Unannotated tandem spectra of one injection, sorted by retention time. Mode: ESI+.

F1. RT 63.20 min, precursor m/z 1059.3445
DOMINANT (50-100%): 982.4175; 1010.3395; 1041.2656
MAJOR (20-50%): 447.2491; 564.1232; 650.5872; 652.6133; 654.0947; 835.8060; 844.9594; 936.2916; 943.2294; 1015.0629
MINOR (5-20%): 355.2322; 356.0804; 358.1000; 377.3105; 573.6100; 630.7611; 747.5526; 760.4250; 806.9164; 837.9609; 953.7903; 981.2540; 998.8260; 1011.3842; 1044.0632

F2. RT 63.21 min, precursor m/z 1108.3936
DOMINANT (50-100%): 1073.6182; 1091.1768; 1092.1061
MAJOR (20-50%): 237.0669; 429.0973; 453.1606; 654.9948; 698.1196; 739.5222; 810.3282; 834.6704; 842.8068; 868.8038; 879.8080; 907.1660; 915.2205; 944.1628; 976.8728; 1030.7123; 1048.9244; 1049.9445; 1077.8901
MINOR (5-20%): 609.5801; 856.0389; 933.7894; 954.0830; 1026.7111; 1035.7977

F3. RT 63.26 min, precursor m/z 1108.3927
DOMINANT (50-100%): 1089.9098; 1090.9592
MAJOR (20-50%): 579.4088; 757.5151; 810.6796; 835.6373; 836.7501; 901.3217; 947.8389; 1034.4012
MINOR (5-20%): 631.1758; 713.1068; 731.6028; 776.7704; 820.7892; 837.9346; 838.7397; 839.6113; 965.6721; 978.8888; 1004.3608; 1019.7834; 1022.5446; 1048.8766; 1050.1796; 1063.1567; 1064.6802; 1077.2070

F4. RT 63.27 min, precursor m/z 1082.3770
DOMINANT (50-100%): 904.3519; 1064.8584; 1065.9122
MAJOR (20-50%): 444.1969; 594.3815; 697.8430; 760.2100; 771.9479; 802.3387; 817.8774; 835.7928; 837.9458; 862.3834; 902.3712; 939.0432; 1001.6324; 1004.2491; 1006.0612; 1023.0551; 1023.6967; 1051.1018
MINOR (5-20%): 428.3705; 869.8660; 877.6807; 963.4089; 981.8936; 993.9901; 1041.0417

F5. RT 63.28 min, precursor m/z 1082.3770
DOMINANT (50-100%): 1065.1046
MAJOR (20-50%): 835.9495; 1020.1602; 1022.1858; 1023.8104; 1046.2603; 1064.0836
MINOR (5-20%): 429.3148; 431.2958; 505.3947; 651.6135; 728.9889; 797.5734; 801.5753; 808.9677; 809.8590; 810.8190; 812.0271; 815.3754; 952.7983; 978.1230; 981.9272; 997.8060; 1008.3126; 1022.9576; 1038.8196; 1048.1851; 1066.0248

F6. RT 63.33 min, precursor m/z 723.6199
DOMINANT (50-100%): 599.5723; 625.6149; 705.6785
MAJOR (20-50%): 608.7080; 663.9965; 706.6744
MINOR (5-20%): 184.0764; 271.1924; 344.8969; 389.3416; 407.2138; 471.2814; 501.3165; 529.6202; 551.4798; 589.9715; 593.5159; 607.6536; 635.4573; 642.8077; 660.6281; 664.6473; 665.4519; 677.9091; 678.6947; 679.5449; 687.6298; 688.8689

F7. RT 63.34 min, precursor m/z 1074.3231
DOMINANT (50-100%): 371.1097; 373.1617; 431.0823; 447.1613
MAJOR (20-50%): 250.7320; 283.0426; 341.0320; 341.9610; 343.0460; 355.0138; 356.0903; 357.0627; 372.0703; 374.1252; 430.1472; 446.2001; 448.0801; 449.1232; 1038.8945
MINOR (5-20%): 266.8723; 281.0388; 325.0389; 358.2220; 429.1984; 432.1791; 445.1384; 522.5864; 1056.7533

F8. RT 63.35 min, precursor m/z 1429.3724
DOMINANT (50-100%): 429.0399; 563.2502; 1039.8776; 1076.0847; 1370.8809
MAJOR (20-50%): 340.6806; 355.1272; 372.2147; 655.1101; 893.7345; 1226.7091; 1384.3364; 1400.4241
MINOR (5-20%): 1059.1897

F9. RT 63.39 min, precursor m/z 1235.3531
DOMINANT (50-100%): 1186.3328
MAJOR (20-50%): 329.1557; 430.2183; 504.7951; 919.2004; 998.9072; 1169.0619; 1185.2943; 1200.3914; 1218.9158
MINOR (5-20%): 264.9951; 270.0280; 299.0861; 340.7249; 369.1452; 445.1365; 491.3569; 625.2969; 741.4258; 905.2386; 941.3853; 977.7466; 1112.0685; 1159.7772; 1177.2578; 1193.2618
TRACE (0-5%): 859.2627; 1191.8457

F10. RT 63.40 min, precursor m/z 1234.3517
DOMINANT (50-100%): 355.1364; 1185.2841
MAJOR (20-50%): 341.0702; 370.9780; 385.0877; 429.1251; 474.2011; 503.0558; 836.8142; 915.6047; 927.5293; 1153.2310; 1184.3104; 1198.4944
MINOR (5-20%): 250.9656; 281.0140; 626.1747; 651.2360; 984.1122; 995.7891; 1002.9121; 1007.0367; 1038.7766; 1130.1613; 1150.3320; 1175.8389; 1199.2377; 1216.1344

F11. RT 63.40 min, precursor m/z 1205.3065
DOMINANT (50-100%): 340.9824; 371.0393; 372.1116; 429.0502; 445.2045; 1188.0770
MAJOR (20-50%): 250.8918; 281.0994; 282.0521; 342.0032; 355.0725; 356.1572; 373.0773; 430.0923; 446.0785; 447.1951; 571.5717; 1061.7786; 1130.0543; 1171.2491
MINOR (5-20%): 267.8631; 283.0641; 336.2094; 358.1844; 431.1234; 561.0989; 775.6766; 876.0343

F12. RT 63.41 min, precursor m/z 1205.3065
DOMINANT (50-100%): 355.1299; 429.2027
MAJOR (20-50%): 341.0977; 372.2221; 430.2665; 445.0985; 446.2431
MINOR (5-20%): 267.1310; 282.1014; 325.0301; 356.0619; 357.0884; 371.2466; 503.3987; 519.2435; 520.2722; 616.8591; 668.3856; 724.7567; 785.6793; 825.9772; 836.6783; 860.8344; 1012.0503; 1187.4735
TRACE (0-5%): 326.2018; 328.0789; 431.0215

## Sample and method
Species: Mus musculus
Instrument: LTQ Orbitrap Velos Pro
Study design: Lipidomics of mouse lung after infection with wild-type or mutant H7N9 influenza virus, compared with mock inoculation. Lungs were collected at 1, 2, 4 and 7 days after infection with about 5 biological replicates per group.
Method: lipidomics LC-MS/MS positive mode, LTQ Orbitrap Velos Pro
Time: 2 days
Material: lung
Project: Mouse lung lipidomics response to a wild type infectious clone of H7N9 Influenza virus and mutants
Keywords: omics, lipidomics, H7N9
